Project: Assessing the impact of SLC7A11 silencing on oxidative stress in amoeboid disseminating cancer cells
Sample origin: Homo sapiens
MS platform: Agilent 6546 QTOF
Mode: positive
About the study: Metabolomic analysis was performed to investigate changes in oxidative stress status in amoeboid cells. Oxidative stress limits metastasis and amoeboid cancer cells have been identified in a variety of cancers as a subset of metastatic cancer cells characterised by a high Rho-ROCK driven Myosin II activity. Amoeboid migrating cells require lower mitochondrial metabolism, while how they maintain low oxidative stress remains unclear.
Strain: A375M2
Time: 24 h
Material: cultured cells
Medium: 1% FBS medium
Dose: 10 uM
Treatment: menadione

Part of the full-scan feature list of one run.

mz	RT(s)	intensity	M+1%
532.435	9	7.0e4	41
927.666	9	6.1e4	63
413.263	9	5.7e4	27
198.938	12	6.7e4	17
140.916	12	4.7e4	-
136.930	24	4.0e4	-
126.127	27	4.6e4	12
236.898	40	3.7e4	-
214.917	45	1.7e5	-
118.920	47	9.7e4	-
102.925	47	3.7e4	-
246.933	52	5.2e4	-
218.938	54	5.9e4	-
376.891	55	6.9e4	-
176.979	87	5.1e4	-
352.933	88	1.5e5	-
158.959	89	8.5e5	2
176.970	90	8.3e5	-
140.949	91	1.2e5	-
374.911	91	9.2e4	-
726.837	95	3.9e4	9
742.805	98	4.3e4	-
550.874	100	6.4e4	8
198.952	104	2.3e5	2
566.842	112	1.3e5	-
390.879	131	2.1e5	-
220.933	140	3.9e4	-
214.917	155	1.6e5	-
196.906	156	1.5e5	-
412.860	157	4.5e4	-
374.902	162	1.0e5	17
396.872	164	5.7e4	37
180.929	165	1.6e5	16
146.164	165	4.6e4	9
198.939	166	2.3e5	16
102.942	168	7.0e4	-
239.965	168	7.0e4	18
110.958	170	6.1e4	-
266.914	171	1.1e5	28
110.008	171	6.2e4	-
182.961	172	1.1e5	-
108.961	172	4.8e4	-
129.138	176	4.1e5	8
112.111	176	3.5e5	9
203.222	176	1.0e5	14
226.950	176	4.0e4	-
286.879	178	6.2e4	-
264.897	178	5.7e4	-
354.866	178	4.0e4	-
186.910	180	5.3e4	-
164.929	181	5.4e4	-
537.192	191	1.4e5	20
296.064	191	4.2e4	8
280.090	192	1.7e5	11
221.017	192	1.1e5	7
258.108	193	7.1e5	10
104.106	193	3.7e5	6
166.062	193	5.1e4	6
214.005	196	6.6e4	9
118.085	197	5.4e4	8
164.929	199	4.3e4	-
137.070	201	5.2e5	10
162.111	202	3.2e5	8
103.038	202	6.2e4	8
102.090	202	5.7e4	9
332.093	203	6.2e4	16
354.075	203	3.8e4	12
258.109	204	5.1e5	10
184.072	204	2.4e5	7
124.999	204	1.4e5	3
112.111	204	3.7e4	-
122.070	205	2.3e5	8
144.047	205	9.7e4	9
508.000	206	1.8e5	13
529.982	207	1.3e5	14
118.085	207	4.9e4	-
551.964	208	7.2e4	15
114.065	208	5.1e4	4
132.076	209	8.4e5	5
271.211	211	6.6e5	14
146.117	211	6.9e4	9
197.127	212	2.9e5	13
254.185	212	2.9e5	18
112.111	212	7.8e4	7
183.112	212	5.9e4	11
200.138	212	5.6e4	11
129.138	212	5.6e4	-
155.081	212	5.2e4	9
369.248	212	5.1e4	24
450.015	212	3.9e4	16
328.269	213	1.6e5	21
112.050	213	8.2e4	-
484.274	213	6.2e4	27
428.034	213	6.1e4	15
542.065	213	5.3e4	18
346.039	213	4.9e4	14
396.259	214	2.3e6	23
664.112	214	3.8e5	25
686.094	214	1.5e5	29
136.061	214	1.2e5	-
313.222	214	1.0e5	20
564.047	214	8.0e4	18
123.054	214	7.9e4	6
340.269	214	7.0e4	20
586.028	214	5.1e4	20
453.316	215	3.2e5	26
204.122	215	3.2e5	12
272.159	215	1.1e5	18
524.189	215	1.0e5	27
144.101	215	8.0e4	11
169.096	215	6.1e4	12
252.169	215	4.5e4	17
281.123	215	4.1e4	18
465.316	216	4.8e5	28
209.127	216	1.6e5	15
283.211	216	1.5e5	20
202.179	216	8.6e4	13
145.049	216	4.6e4	8
102.091	216	3.8e4	-
214.154	216	3.8e4	18
314.206	217	4.4e4	18
152.070	218	2.1e5	10
134.059	218	1.6e5	8
124.075	218	7.9e4	8
241.153	218	4.1e4	18
300.165	220	5.6e5	14
195.112	220	8.4e4	12
385.072	224	3.9e4	15
363.090	225	3.9e4	15
118.920	238	3.7e4	-
328.269	245	4.1e4	-
396.258	251	4.1e4	-
154.964	252	8.4e4	7
110.975	252	7.0e4	-
152.070	253	2.1e5	10
270.974	253	3.9e4	-
133.031	254	1.4e5	7
150.057	254	1.2e5	6
104.052	254	9.9e4	5
215.015	254	8.5e4	8
272.159	254	6.6e4	15
123.054	254	6.4e4	6
102.054	254	6.0e4	-
209.127	254	5.8e4	14
204.122	254	5.4e4	11
124.075	254	5.0e4	-
134.059	255	1.3e5	10
169.096	255	1.0e5	10
363.091	255	7.3e4	16
481.040	255	6.1e4	20
273.050	256	3.1e5	11
523.108	256	3.9e4	25
300.165	257	7.8e5	12
289.015	257	1.9e5	11
195.111	257	8.9e4	15
152.037	257	7.5e4	8
539.076	257	6.2e4	19
251.068	258	2.8e5	11
295.032	259	1.5e5	12
453.316	260	7.3e4	28
155.080	261	1.2e6	9
126.054	261	6.2e5	7
113.070	261	1.6e5	7
201.086	261	1.4e5	11
223.068	261	1.2e5	12
245.049	261	4.9e4	14
489.093	261	4.7e4	20
130.049	261	3.9e4	7
171.112	265	4.8e4	-
344.057	268	7.7e4	15
464.977	271	3.7e4	-
155.089	274	4.4e4	-
185.091	301	3.3e5	11
253.078	302	1.2e5	12
231.096	303	6.1e4	-
204.122	307	7.2e4	15
118.920	308	5.9e4	-
272.159	309	7.3e4	16
209.127	310	4.8e4	15
123.054	312	3.8e4	10
123.043	317	1.9e5	10
182.080	317	6.0e4	13
119.048	318	9.8e4	13
136.075	320	3.1e5	-
165.053	320	8.1e4	-
147.043	323	4.0e4	-
390.880	327	5.4e4	-
295.031	340	4.1e4	17
464.977	340	4.0e4	-
273.050	341	8.6e4	11
251.068	341	8.5e4	13
289.015	341	8.4e4	-
158.960	350	6.6e4	-
176.970	351	4.8e4	-
155.080	359	5.2e5	9
126.054	359	4.0e5	7
113.070	359	7.1e4	5
201.086	359	5.4e4	10
214.917	367	1.4e5	2
396.258	370	1.4e5	24
196.906	372	9.7e4	2
396.258	400	1.5e5	21
185.091	401	2.3e5	9
152.070	402	9.9e4	12
231.096	402	4.4e4	12
134.059	403	4.1e4	10
565.219	405	3.8e4	30
300.165	408	7.5e5	14
195.111	408	8.0e4	12
283.211	409	2.7e5	19
169.096	409	2.6e5	9
110.070	412	7.4e4	9
136.061	412	6.5e4	7
281.123	413	1.3e6	14
235.117	413	8.3e5	13
344.056	413	1.8e5	13
109.063	413	8.3e4	-
348.120	413	6.1e4	15
156.075	413	4.5e4	9
322.075	413	3.7e4	15
136.075	415	3.6e5	10
123.043	415	2.2e5	8
119.048	415	1.1e5	11
165.053	415	8.4e4	10
182.080	415	5.0e4	12
147.043	415	4.9e4	-
294.104	419	2.1e6	14
209.091	419	1.4e6	11
255.096	419	9.4e5	14
453.315	419	7.4e5	24
272.122	419	7.0e5	12
130.049	419	4.1e5	7
226.117	419	3.5e5	14
156.064	419	1.9e5	7
254.184	419	7.8e4	-
565.218	419	7.3e4	26
486.032	419	6.7e4	15
316.086	419	6.5e4	15
581.184	419	4.2e4	39
110.059	420	8.4e4	9
132.101	422	1.0e5	8
465.315	423	4.9e5	29
339.200	423	4.4e5	18
197.127	423	3.1e5	13
524.189	424	2.8e5	24
136.061	424	8.6e4	5
211.106	425	1.7e5	16
303.104	425	8.1e4	-
257.111	425	7.6e4	14
279.093	425	7.2e4	17
155.080	425	5.7e4	13
353.216	426	5.5e4	18
165.030	427	4.1e4	7
355.141	428	4.2e4	22
267.093	430	8.2e5	11
245.111	430	5.5e5	13
459.021	430	6.9e4	14
289.075	430	6.5e4	18
220.933	430	3.7e4	-
199.106	431	1.5e6	10
100.075	431	3.6e5	7
171.111	431	1.9e5	11
327.114	433	5.3e4	17
128.069	434	6.4e4	8
328.195	434	4.6e4	17
195.111	435	3.6e6	12
241.116	435	8.1e5	12
295.138	435	2.0e5	20
249.133	435	7.6e4	14
167.080	435	4.5e4	12
583.152	435	4.3e4	27
299.119	436	1.5e5	15
181.096	440	8.4e5	10
183.111	440	7.5e4	-
218.137	441	6.8e4	14
263.098	443	2.2e6	14
204.038	443	9.8e4	7
503.207	443	6.1e4	24
241.127	443	5.0e4	-
230.046	444	3.2e5	11
247.073	444	2.5e5	12
201.067	444	1.7e5	11
158.026	444	1.3e5	9
184.041	444	5.9e4	12
209.090	445	1.3e6	11
255.096	445	6.5e5	12
273.106	445	4.9e5	13
126.054	445	4.7e5	8
130.049	445	2.1e5	7
156.064	445	1.7e5	9
487.015	445	9.2e4	16
583.152	445	6.3e4	29
212.036	445	6.2e4	13
202.051	445	5.4e4	15
311.053	445	5.3e4	12
113.004	445	4.5e4	8
227.101	446	1.0e6	12
295.088	446	8.9e5	12
110.059	446	8.7e4	-
143.080	446	6.8e4	7
330.127	446	4.2e4	19
352.109	446	3.8e4	17
322.135	447	7.1e4	17
313.080	447	4.8e4	14
257.055	449	2.1e6	10
253.114	449	8.6e4	11
235.073	450	4.0e5	10
190.015	450	1.6e5	8
110.023	450	9.6e4	7
396.258	452	3.6e6	24
197.127	452	6.5e5	11
200.138	452	8.7e4	13
155.080	452	7.2e4	11
254.184	452	5.2e4	17
155.117	452	4.2e4	11
325.185	454	8.1e4	18
227.136	455	4.1e4	11
491.120	456	2.3e5	24
295.124	456	2.0e5	15
200.090	456	6.0e4	15
273.028	456	5.3e4	11
273.142	456	4.6e4	15
196.906	458	9.8e4	-
408.258	459	1.8e6	24
240.169	459	1.3e5	14
169.096	459	9.3e4	10
209.126	460	6.0e4	15
397.205	461	2.0e5	22
158.959	463	5.8e4	-
302.194	463	4.5e4	17
396.258	465	2.6e6	25
325.184	465	1.2e5	20
183.111	465	8.0e4	11
379.231	465	6.9e4	25
155.080	465	5.2e4	-
176.970	465	3.9e4	-
118.920	467	6.3e4	-
264.143	467	5.0e4	-
195.111	470	2.2e6	12
263.098	470	7.0e5	13
241.116	470	6.3e5	12
213.122	470	4.4e4	14
285.080	470	4.3e4	14
485.355	472	7.3e4	27
468.278	473	1.5e5	31
313.221	473	4.2e4	17
465.161	473	3.8e4	22
578.362	474	1.7e6	31
254.184	474	8.6e4	16
120.080	475	6.2e6	10
103.053	475	1.7e6	9
107.048	475	3.4e5	9
105.044	475	2.5e5	7
166.085	475	1.8e5	13
131.048	475	1.0e5	15
119.072	475	6.6e4	-
105.069	475	6.0e4	10
102.045	475	5.1e4	-
118.064	475	4.7e4	-
379.994	475	3.9e4	15
121.064	475	3.7e4	-
220.116	477	5.1e5	11
202.106	478	1.2e5	11
264.080	479	7.1e4	13
434.025	479	6.9e4	14
258.063	480	8.6e4	12
453.315	481	8.2e5	24
184.095	481	7.9e4	-
477.172	481	6.1e4	23
197.127	481	4.0e4	-
346.220	481	3.9e4	23
242.098	482	4.2e6	11
461.207	482	3.6e5	21
211.142	482	3.9e4	13
903.210	487	4.8e4	42
887.244	488	1.0e5	38
302.193	488	8.1e4	20
468.278	488	4.6e4	23
465.315	489	3.5e5	27
477.314	489	8.0e4	29
595.187	489	5.0e4	30
295.126	489	4.5e4	-
201.067	491	1.1e6	10
370.104	491	1.8e5	22
416.109	491	1.2e5	22
433.136	492	1.2e7	22
865.264	492	1.0e6	37
158.026	492	4.5e5	9
267.077	492	1.3e5	-
434.165	492	1.3e5	-
330.109	492	1.1e5	19
113.004	492	1.1e5	7
128.069	492	9.3e4	11
1297.391	492	8.0e4	75
434.247	492	7.4e4	34
287.067	493	5.2e5	-
126.054	493	9.7e4	-
304.132	493	9.2e4	-
415.125	493	7.7e4	35
312.098	493	4.6e4	20
